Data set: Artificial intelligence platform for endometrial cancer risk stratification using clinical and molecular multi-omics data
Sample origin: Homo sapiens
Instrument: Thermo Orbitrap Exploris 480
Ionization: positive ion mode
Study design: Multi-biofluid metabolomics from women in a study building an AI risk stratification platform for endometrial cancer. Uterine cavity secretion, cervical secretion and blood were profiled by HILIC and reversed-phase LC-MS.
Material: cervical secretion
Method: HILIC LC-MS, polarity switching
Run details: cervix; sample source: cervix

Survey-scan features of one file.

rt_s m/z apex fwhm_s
24 406.233 3.6e5 4
25 336.311 3.4e6 3
25 421.223 3.0e6 3
25 392.373 2.4e6 3
25 369.297 2.0e6 3
25 449.254 1.7e6 4
25 357.240 1.6e6 4
25 416.267 1.3e6 3
25 444.299 1.3e6 3
25 151.096 1.2e6 3
25 415.152 1.1e6 5
25 385.271 1.0e6 3
25 399.178 7.8e5 4
25 89.060 6.2e5 3
25 513.253 3.8e5 3
25 471.236 3.6e5 4
25 427.210 3.5e5 5
25 437.196 3.5e5 3
25 465.228 3.2e5 3
25 488.325 3.3e6 3
25 341.266 3.2e6 4
25 460.293 2.9e6 3
25 509.279 1.3e6 3
25 459.178 9.1e5 4
25 528.323 8.7e5 3
25 195.123 8.7e5 4
25 429.298 8.4e5 3
25 472.260 6.7e5 3
25 443.205 6.6e5 4
25 416.198 6.6e5 3
25 165.070 5.3e5 3
25 443.184 4.5e5 5
25 545.349 4.4e5 3
25 622.352 4.3e5 3
25 133.086 4.0e5 4
25 509.255 3.8e5 3
25 403.110 3.4e5 3
26 435.368 3.6e6 2
26 385.292 2.7e6 3
26 367.336 2.2e6 3
